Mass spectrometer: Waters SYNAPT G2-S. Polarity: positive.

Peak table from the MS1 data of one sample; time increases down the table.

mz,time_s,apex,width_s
541.993,1026,1.6e2,12
226.177,1026,1.5e2,8
451.025,1027,3.1e2,15
482.965,1027,2.6e2,9
283.999,1027,1.9e2,16
688.199,1027,1.7e2,14
836.230,1027,1.7e2,22
487.504,1028,4.9e2,35
140.988,1028,3.0e2,34
405.990,1028,2.5e2,29
388.395,1028,2.1e2,15
139.124,1028,1.7e2,24
230.249,1028,1.7e2,22
360.957,1029,3.5e2,17
288.040,1029,3.1e2,14
269.032,1029,3.0e2,17
371.019,1029,2.8e2,6
284.999,1029,2.6e2,7
469.020,1029,2.4e2,19
112.112,1029,2.1e2,58
421.969,1029,2.1e2,13
335.339,1029,1.7e2,35
498.944,1029,1.6e2,10
200.988,1029,1.5e2,30
413.268,1029,1.5e2,12
124.036,1029,1.4e2,24
161.041,1030,2.6e2,8
482.999,1030,2.5e2,25
201.009,1030,2.4e2,36
400.956,1030,2.2e2,17
622.978,1030,2.1e2,13
438.938,1030,1.9e2,22
564.974,1030,1.6e2,12
240.002,1031,3.7e2,29
780.148,1031,3.5e2,11
200.973,1031,3.1e2,14
264.989,1031,2.6e2,24
129.139,1031,2.1e2,27
226.970,1031,2.0e2,6
169.132,1031,1.9e2,6
624.955,1031,1.8e2,9
102.009,1032,4.1e2,30
287.047,1032,3.1e2,9
386.993,1032,1.7e2,9
274.976,1032,1.7e2,11
282.971,1032,1.6e2,18
329.005,1032,1.5e2,7
325.987,1032,1.4e2,7
340.962,1032,1.4e2,24
422.970,1034,3.5e2,10
226.024,1034,3.0e2,28
341.990,1034,2.6e2,14
570.595,1034,2.5e2,12
451.018,1034,2.4e2,32
416.932,1034,2.4e2,12
467.994,1034,2.4e2,10
467.021,1034,2.4e2,19
298.974,1034,2.2e2,20
345.071,1034,2.2e2,14
502.965,1034,2.1e2,23
594.931,1034,1.8e2,9
378.953,1034,1.6e2,16
247.165,1034,1.6e2,13
285.012,1035,4.6e2,11
149.022,1035,2.8e2,8
430.241,1035,2.5e2,5
407.994,1035,2.1e2,13
362.962,1035,1.4e2,15
243.988,1036,4.5e2,7
184.996,1036,4.2e2,47
302.021,1036,3.6e2,22
562.978,1036,3.5e2,48
160.044,1036,3.4e2,10
406.958,1036,2.2e2,13
402.969,1036,2.0e2,9
834.228,1037,3.5e2,12
385.993,1037,3.3e2,9
520.954,1037,2.4e2,29
409.268,1037,2.1e2,39
556.968,1037,2.0e2,5
376.218,1037,1.6e2,15
314.957,1037,1.5e2,9
402.407,1037,1.5e2,12
428.050,1037,1.5e2,18
440.948,1037,1.4e2,11
258.963,1038,4.2e2,4
260.994,1038,3.1e2,27
360.951,1038,2.3e2,10
845.694,1038,2.0e2,13
439.961,1038,1.7e2,13
781.155,1038,1.7e2,7
564.967,1038,1.6e2,9
789.632,1038,1.6e2,9
229.004,1039,4.0e2,29
449.022,1039,3.9e2,35
127.025,1039,2.8e2,69
423.975,1039,1.8e2,11
286.012,1039,1.6e2,13
280.949,1040,4.3e2,22
342.984,1040,3.3e2,20
